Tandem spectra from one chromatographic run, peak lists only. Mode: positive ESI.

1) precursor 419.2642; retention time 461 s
Ion m/z	260.1713	319.2371	355.2618	356.2664	357.2672	410.2589	411.2183	412.2287
height	5	5	100	24	6	5	5	7

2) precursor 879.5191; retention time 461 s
Ion m/z	209.0764	223.0978	373.2656	546.8800	821.5646	822.5551	843.5381	844.5414	845.5436	846.5963	876.4488	879.5142
height	5	5	8	5	5	6	100	63	9	5	6	55

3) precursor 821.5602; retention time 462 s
Ion m/z	355.2612	356.2658	373.2759	728.5306	746.5360	821.5549
height	3	1	1	1	1	100

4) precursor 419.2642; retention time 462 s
Ion m/z	245.1534	337.2470	355.2626	356.2653	393.2014	410.2592	411.2181	419.2647
height	8	5	100	20	6	5	16	7

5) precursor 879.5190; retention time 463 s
Ion m/z	211.1021	223.0933	355.2242	355.2578	356.2631	472.9147	727.5444	821.5626	822.5660	843.5436	844.5398	845.5366	846.5307	846.5748	877.4653	879.5143
height	4	5	7	9	5	5	6	10	8	100	46	12	8	7	4	62

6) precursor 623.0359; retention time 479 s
Ion m/z	216.9211	289.9428	290.9272	331.9562	351.9633	393.9733	411.9843	413.9732	415.9753	455.9894	457.9869	475.9933	477.9898	540.0052	541.0134	558.0166	559.0193	623.0330
height	5	8	6	6	5	11	5	6	10	14	7	18	33	82	6	26	5	100

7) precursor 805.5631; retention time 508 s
Ion m/z	195.0979	369.2716	413.2669	451.2225	805.5602
height	9	5	5	5	100

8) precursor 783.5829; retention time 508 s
Ion m/z	355.2630	356.2652	357.2744	373.2737	374.2765
height	100	27	9	12	4

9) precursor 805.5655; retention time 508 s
Ion m/z	109.0660	221.1647	253.1027	283.1165	336.8437	355.2585	393.1951	521.2383	609.3587	805.5587
height	1	1	2	1	1	1	1	1	1	100

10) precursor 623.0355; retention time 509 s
Ion m/z	274.9362	289.9490	325.2125	331.9550	352.9482	353.9594	393.9686	413.9739	415.9719	455.9888	457.9783	475.9898	477.9880	478.9730	540.0056	541.0021	558.0126	623.0317
height	5	5	4	8	5	5	15	5	13	16	5	13	34	5	93	13	32	100

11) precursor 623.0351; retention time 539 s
Ion m/z	90.9767	289.9436	291.9358	331.9562	351.9585	373.9604	393.9710	413.9736	415.9766	455.9890	457.9834	475.9936	476.9937	477.9899	540.0057	541.0121	558.0159	623.0321
height	5	7	6	9	7	4	11	7	10	14	6	13	5	33	89	11	28	100

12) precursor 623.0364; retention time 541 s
Ion m/z	123.0406	269.9361	289.9412	290.9253	331.9557	351.9628	393.9679	413.9702	415.9669	416.9644	455.9847	457.9817	475.9984	477.9890	540.0059	541.0069	558.0133	623.0324
height	5	4	5	5	4	7	11	9	10	4	12	5	17	30	85	10	16	100

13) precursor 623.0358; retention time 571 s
Ion m/z	123.0412	197.0734	226.9508	289.9424	329.9540	331.9522	393.9679	413.9767	415.9711	455.9856	457.9853	475.9872	476.9989	477.9891	540.0084	541.0132	558.0182	623.0333
height	14	8	8	11	10	9	20	19	15	28	8	16	9	41	100	17	41	94

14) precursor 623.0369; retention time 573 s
Ion m/z	123.0400	193.0852	226.9490	237.1093	251.1196	352.9404	373.9649	393.9670	413.9713	415.9714	455.9879	457.9836	475.9883	477.9883	540.0034	540.9998	558.0159	623.0309
height	5	5	7	7	5	6	5	10	8	5	18	5	12	27	77	7	26	100

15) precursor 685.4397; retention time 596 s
Ion m/z	123.0397	137.0569	158.9598	181.0805	183.0636	195.0954	197.0738	207.1410	216.9261	226.9507	253.1056	277.1384	349.2054	367.1700	394.2711	539.2822	683.6371	685.4391
height	14	9	7	13	7	9	9	7	9	15	7	15	7	10	8	8	7	100

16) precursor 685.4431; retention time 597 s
Ion m/z	123.0377	137.0563	179.0620	181.0808	195.0980	197.0759	211.0929	216.9236	223.0917	226.9509	251.1260	269.1355	295.1507	321.1703	325.1643	383.1641	683.3347	685.4350
height	9	5	5	9	11	11	7	12	5	8	7	6	7	7	7	7	6	100

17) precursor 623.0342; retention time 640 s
Ion m/z	123.0414	124.0819	125.9902	195.1008	200.9512	216.9227	226.9513	237.1076	295.1169	297.1252	331.9445	351.9669	415.9656	475.9909	477.9890	540.0069	558.0224	623.0314
height	27	12	16	15	25	34	71	21	17	15	15	13	13	23	33	100	32	78

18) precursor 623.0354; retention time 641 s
Ion m/z	163.0715	193.0812	200.9498	216.9236	218.9188	226.9501	251.1230	265.1049	295.1467	323.1441	352.8935	354.8969	381.1838	420.8895	620.3501	621.3094	621.3590	623.0322
height	16	20	15	31	15	86	14	12	16	11	14	11	15	21	12	25	22	100

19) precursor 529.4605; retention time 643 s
Ion m/z	64.9775	90.9765	122.0661	123.0401	137.0556	158.9629	179.0689	193.0798	197.0745	200.9514	221.0759	221.1126	226.9478	238.1139	251.1203	253.1417	527.4418	529.4602
height	9	18	6	15	9	25	9	5	7	21	6	9	11	7	5	9	27	100

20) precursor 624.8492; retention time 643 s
Ion m/z	216.9202	226.9503	477.9984	540.0084	622.0292	623.0291
height	8	11	5	12	100	15

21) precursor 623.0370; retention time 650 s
Ion m/z	90.9750	123.0437	137.0551	158.9632	181.0836	200.9504	216.9234	226.9531	237.1103	295.1501	375.2544	475.9968	477.9913	540.0046	558.0136	620.4466	621.4177	623.0356
height	52	16	13	25	14	25	87	40	16	14	16	14	24	100	30	14	17	93

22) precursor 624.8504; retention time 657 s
Ion m/z	158.9631	226.9496	477.9904	540.0081	622.0290	623.0335
height	7	14	5	6	100	21

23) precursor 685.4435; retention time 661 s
Ion m/z	90.9751	123.0400	137.0561	193.0828	195.1013	197.0739	200.9526	209.0836	211.0907	216.9205	218.9200	226.9498	235.1281	237.1090	293.1320	295.1482	311.1396	685.4360
height	11	11	7	11	16	7	9	12	7	29	12	29	10	8	10	9	8	100

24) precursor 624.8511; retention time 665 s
Ion m/z	158.9652	216.9216	226.9482	540.0024	622.0278	623.0306
height	4	8	9	11	100	20

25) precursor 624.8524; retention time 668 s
Ion m/z	200.9519	216.9201	226.9503	540.0090	622.0295	623.0300
height	4	5	10	10	100	22

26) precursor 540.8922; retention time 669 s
Ion m/z	90.9742	123.0405	137.0569	158.9641	179.0686	181.0813	193.0817	200.9501	216.9204	226.9540	235.1325	237.1093	238.1094	251.1224	253.1021	336.9222	337.1726	539.2797
height	9	22	11	10	8	8	8	100	7	7	8	15	7	8	7	17	7	22

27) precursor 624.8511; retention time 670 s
Ion m/z	90.9749	137.0571	158.9613	216.9214	218.9210	226.9500	475.9906	477.9899	540.0030	558.0209	622.0295	623.0313
height	4	4	7	6	4	13	4	5	13	5	100	19

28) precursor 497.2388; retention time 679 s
Ion m/z	83.0606	90.9756	123.0403	137.0555	158.9619	163.0719	179.0663	179.1008	181.0810	195.1000	209.0748	221.1102	226.9507	237.1109	251.1258	265.1024	309.1220	318.7911
height	13	100	39	9	68	16	10	9	25	13	8	9	45	24	14	10	9	12

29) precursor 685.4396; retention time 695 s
Ion m/z	123.0400	137.0579	158.9615	163.0693	196.1026	197.0760	200.9505	209.0724	211.0903	216.9221	218.9184	226.9515	237.1040	283.1521	295.1548	311.1399	395.1678	685.4414
height	17	8	8	12	7	9	16	8	8	45	16	40	13	7	15	10	7	100

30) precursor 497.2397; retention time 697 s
Ion m/z	90.9748	121.0606	123.0407	158.9619	163.0739	179.0663	193.0854	197.0792	209.0793	221.1132	225.0735	226.9518	255.1215	309.1651	318.7941	349.1602	435.2269	494.2258
height	57	8	26	100	10	7	9	15	12	9	10	47	8	9	8	8	8	11

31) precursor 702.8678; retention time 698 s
Ion m/z	90.9747	123.0387	158.9651	161.0185	179.0668	200.9521	203.0314	211.0899	226.9507	227.9568	294.9454	362.9257	363.9258	367.1701	430.9032	671.3893	699.6204	700.6328
height	11	7	16	5	4	7	5	4	100	5	6	15	7	4	4	5	8	4

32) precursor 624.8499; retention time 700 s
Ion m/z	158.9626	200.9511	216.9217	226.9517	477.9927	540.0065	622.0293	623.0336
height	9	4	8	10	7	14	100	18

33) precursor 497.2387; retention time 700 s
Ion m/z	83.0587	90.9751	123.0402	137.0549	158.9625	163.0713	179.0666	181.0786	193.0823	197.0782	209.0822	226.9518	237.1118	251.1226	318.7974	324.1234	336.7992	495.2503
height	10	63	23	8	100	9	15	14	10	10	9	69	24	10	9	7	8	11

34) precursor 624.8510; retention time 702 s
Ion m/z	90.9741	158.9623	200.9524	216.9210	226.9486	393.9665	540.0050	622.0303	623.0299
height	6	9	5	17	14	4	14	100	20

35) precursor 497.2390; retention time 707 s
Ion m/z	90.9751	121.0617	123.0412	124.0480	153.0488	158.9627	179.0685	180.0746	196.1032	197.0763	209.0738	222.0804	226.9500	235.1289	237.1100	251.1222	295.1469	495.2484
height	60	8	9	12	7	100	10	7	7	10	7	7	79	6	15	14	13	9

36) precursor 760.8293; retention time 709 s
Ion m/z	123.0394	158.9631	200.9479	216.9219	218.9200	226.9498	244.9518	269.1360	284.9121	295.1539	307.1866	352.8972	354.8876	362.9322	422.8796	430.9100	757.3949	758.5794
height	8	23	14	49	28	100	6	6	11	8	6	27	8	15	6	7	6	6

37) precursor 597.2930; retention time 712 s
Ion m/z	90.9764	103.0109	121.0628	123.0400	158.9612	175.0307	179.0653	195.1018	200.9523	209.0782	226.9484	237.1086	253.1051	295.1490	309.1627	323.1448	351.1788	597.2953
height	16	12	11	16	25	8	10	8	100	13	35	11	8	11	10	8	12	11

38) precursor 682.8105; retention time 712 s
Ion m/z	123.0393	137.0578	195.0988	200.9516	209.0768	216.9225	226.9497	237.1083	253.1024	294.9383	309.1589	327.1488	342.8718	344.8673	351.1801	352.8898	410.8546	420.8841
height	37	25	19	29	20	48	100	37	42	17	36	18	18	22	29	31	28	55

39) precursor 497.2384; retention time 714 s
Ion m/z	83.0595	90.9754	97.0632	123.0397	158.9637	195.0972	197.0757	205.0828	207.0993	226.9521	237.1100	295.1127	309.1278	318.7898	365.1933	408.7870	495.2557	497.2360
height	13	81	8	13	100	9	9	7	7	32	19	7	9	9	9	8	9	11

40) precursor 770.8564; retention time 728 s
Ion m/z	123.0383	158.9635	179.1060	200.9533	209.0711	216.9157	226.9503	227.9597	233.1128	237.1080	284.9050	294.9398	295.1516	362.9237	430.9113	439.2348	767.7388	768.6671
height	8	17	9	13	7	7	100	10	7	11	8	14	9	29	14	7	7	7

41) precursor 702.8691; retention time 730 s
Ion m/z	123.0406	137.0554	158.9629	179.0647	197.0745	200.9519	226.9504	230.9868	242.9357	251.1232	294.9365	325.1694	362.9258	430.9150	699.6078	699.6589	700.5976
height	12	7	17	5	6	8	100	7	6	4	6	6	26	9	8	8	6

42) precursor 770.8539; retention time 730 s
Ion m/z	90.9758	123.0394	158.9612	193.0844	200.9501	216.9193	223.0841	226.9512	253.1050	294.9376	295.1473	342.8631	362.9250	363.9261	425.2097	430.9106	453.2060	711.6412
height	11	7	11	6	7	6	5	100	7	5	11	5	21	6	6	21	5	5

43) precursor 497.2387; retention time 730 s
Ion m/z	90.9745	121.0611	123.0391	158.9628	159.9657	179.0697	181.0818	193.0795	195.0970	209.0781	211.0924	223.0897	226.9505	237.1075	251.1245	309.1614	408.7839	495.2572
height	58	6	17	100	6	9	9	12	8	8	8	7	63	10	7	7	7	6

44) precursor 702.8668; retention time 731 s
Ion m/z	90.9764	123.0381	158.9622	161.0184	193.0841	209.0755	226.9502	237.1076	298.9712	362.9253	430.9180	699.5970
height	9	8	17	4	5	5	100	6	6	13	9	9

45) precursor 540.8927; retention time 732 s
Ion m/z	123.0388	195.0972	200.9509	209.0782	218.9171	226.9482	237.1074	239.1173	249.1460	251.1308	265.1410	267.1172	268.9594	284.2910	295.1234	336.9252	539.2477	539.2800
height	7	9	100	4	5	11	7	5	6	5	4	6	6	4	5	16	9	8

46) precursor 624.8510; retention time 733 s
Ion m/z	90.9771	158.9630	216.9214	226.9504	477.9987	540.0077	558.0212	622.0286	623.0307
height	4	7	13	31	6	11	4	100	11

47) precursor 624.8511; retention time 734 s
Ion m/z	90.9754	158.9635	216.9221	218.9188	226.9503	540.0055	558.0205	622.0303	623.0353
height	11	11	12	10	23	18	4	100	12

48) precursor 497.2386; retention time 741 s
Ion m/z	90.9756	121.0616	123.0401	125.0956	137.0581	158.9618	161.0146	179.0658	195.0973	226.9491	235.1329	237.1080	251.1254	255.1091	291.0806	318.7901	494.2358	495.2556
height	88	11	25	8	6	100	6	13	6	67	8	13	8	6	7	10	8	8

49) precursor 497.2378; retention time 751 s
Ion m/z	90.9756	107.0451	123.0389	137.0556	158.9626	163.0717	181.0864	193.0807	195.0925	205.0775	221.1091	226.9505	237.1066	251.1263	277.1385	279.1120	295.1482	318.7932
height	73	6	22	14	100	9	9	9	9	6	6	65	17	12	6	6	7	11

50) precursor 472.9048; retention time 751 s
Ion m/z	64.9805	123.0377	137.0564	151.0700	158.9634	161.0919	200.9517	216.9213	225.1049	237.1077	253.1405	268.9670	297.1196	339.1676	407.1946	471.2078	471.2721	471.3337
height	8	12	7	5	6	6	100	8	7	14	7	7	6	5	6	7	5	7

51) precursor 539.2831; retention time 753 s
Ion m/z	64.9795	123.0788	132.9846	179.0656	181.0841	195.0946	200.9519	205.1273	209.0749	226.9527	253.1417	279.1447	284.2953	295.1480	311.1444	319.1878	409.2328	537.2566
height	11	8	15	9	17	9	100	8	10	14	9	9	14	9	11	10	8	21

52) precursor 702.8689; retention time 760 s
Ion m/z	90.9745	137.0578	158.9618	197.0737	200.9561	216.9231	223.0929	226.9500	237.1136	294.9383	323.1863	362.9240	404.9297	430.9111	497.2386	699.6006	699.6425	700.6094
height	13	6	19	5	9	10	6	100	6	4	5	13	5	11	4	6	6	6

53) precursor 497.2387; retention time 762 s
Ion m/z	90.9754	123.0400	137.0555	158.9629	177.0877	179.0670	179.1028	207.0968	223.0893	226.9501	237.1084	253.1384	295.1506	307.1499	309.1279	309.1667	363.1788	494.3168
height	88	16	12	100	8	12	12	7	11	58	12	12	11	9	8	9	10	7

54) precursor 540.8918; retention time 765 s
Ion m/z	123.0397	158.9625	177.0864	179.0637	195.0954	200.9510	207.0980	216.9216	218.9154	226.9518	237.1102	251.1198	336.9258	404.9156	538.2678	539.2449	539.2836	539.3210
height	8	6	5	10	6	100	6	8	7	8	7	8	24	5	11	8	13	6

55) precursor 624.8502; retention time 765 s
Ion m/z	90.9752	123.0420	158.9630	200.9501	216.9212	226.9491	352.8993	477.9920	540.0024	622.0271	623.0356
height	7	5	10	7	14	20	5	5	10	100	16

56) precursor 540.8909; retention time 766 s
Ion m/z	64.9765	90.9778	123.0405	137.0534	158.9677	163.0721	181.0832	200.9512	205.0433	209.0806	221.1165	226.9507	251.1226	253.1036	256.2610	283.2602	311.2975	408.2057
height	16	13	16	10	8	6	10	100	8	7	7	13	11	6	7	8	8	6

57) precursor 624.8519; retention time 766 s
Ion m/z	158.9629	200.9507	216.9215	226.9504	540.0069	558.0198	622.0286	623.0336
height	6	5	9	16	12	5	100	14

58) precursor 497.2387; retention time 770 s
Ion m/z	83.0598	90.9754	123.0405	158.9629	162.9937	163.0697	165.0558	177.0882	181.0823	211.0902	226.9499	235.1315	237.1041	251.1238	295.1523	318.7986	323.1416	352.1740
height	8	71	15	100	8	6	4	5	7	6	42	6	7	7	8	4	5	4

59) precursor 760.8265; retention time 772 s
Ion m/z	90.9771	123.0395	137.0537	158.9614	195.1019	200.9514	216.9220	218.9200	226.9512	228.9569	336.9272	352.8962	354.8902	362.9254	420.8966	422.8876	757.6176	757.6652
height	8	16	8	17	8	13	29	10	100	10	9	26	10	20	11	9	7	7

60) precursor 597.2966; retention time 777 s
Ion m/z	90.9746	121.0627	123.0397	137.0545	158.9644	181.0816	195.0987	200.9505	205.1180	216.9192	226.9496	237.1104	251.1242	261.1481	295.1505	307.1479	319.1873	394.8914
height	12	7	13	10	27	6	11	100	11	8	23	9	10	8	8	6	8	6

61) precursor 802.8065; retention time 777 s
Ion m/z	123.0403	158.9646	191.0284	193.0872	200.9515	216.9223	226.9505	253.1060	255.1196	326.8964	336.9306	362.9229	367.2015	394.8829	430.9101	462.8801	739.6967	800.7182
height	14	13	9	7	14	8	100	7	7	10	9	10	7	7	15	10	7	7

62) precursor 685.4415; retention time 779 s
Ion m/z	132.9862	158.9641	216.9206	218.9191	225.0790	226.9502	235.1298	237.1089	336.9221	344.8630	351.1853	352.9116	411.2008	420.8719	673.3021	683.5776	683.6296	685.4358
height	2	4	17	8	2	17	2	3	2	2	2	2	2	2	3	3	4	100

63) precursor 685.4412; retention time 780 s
Ion m/z	90.9749	137.0574	158.9638	163.0719	197.0786	200.9494	209.0737	216.9217	218.9186	226.9506	251.1339	325.1673	352.8953	437.1909	571.4811	619.2940	683.6320	685.4352
height	3	4	2	2	3	4	2	9	3	7	2	2	3	2	2	2	5	100

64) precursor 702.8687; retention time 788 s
Ion m/z	90.9757	158.9628	226.9508	227.9522	294.9387	362.9261	430.9116
height	8	20	100	4	5	26	8

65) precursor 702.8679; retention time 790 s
Ion m/z	90.9768	158.9630	226.9506	294.9393	362.9251	430.9169
height	8	17	100	7	23	11

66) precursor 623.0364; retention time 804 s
Ion m/z	289.9430	331.9495	351.9626	373.9651	393.9667	395.9647	413.9777	415.9710	455.9846	457.9854	475.9961	477.9893	478.9795	540.0065	541.0075	558.0187	623.0331
height	5	5	7	5	18	4	15	12	21	6	17	36	6	95	13	41	100

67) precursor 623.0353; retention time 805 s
Ion m/z	125.9898	331.9514	351.9550	393.9689	413.9780	415.9689	455.9883	457.9856	475.9922	477.9896	540.0068	541.0073	558.0174	623.0303
height	4	12	7	14	8	10	13	5	19	34	88	14	25	100

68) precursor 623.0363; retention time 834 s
Ion m/z	289.9453	331.9544	351.9586	353.9571	393.9673	413.9761	415.9720	455.9839	457.9862	475.9951	477.9869	540.0053	541.0092	558.0178	623.0322
height	5	6	7	3	13	9	12	11	5	13	28	79	10	24	100

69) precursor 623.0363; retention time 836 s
Ion m/z	289.9448	291.9365	331.9512	351.9578	391.9765	393.9675	413.9757	415.9706	455.9856	457.9807	475.9956	477.9885	478.9838	540.0057	541.0067	558.0151	559.0201	623.0312
height	6	6	7	7	4	16	13	17	19	5	22	35	4	94	10	30	6	100

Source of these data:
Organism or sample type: Homo sapiens
Mass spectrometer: maXis
Sample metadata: clinical group: Crohn's disease; material: feces
Data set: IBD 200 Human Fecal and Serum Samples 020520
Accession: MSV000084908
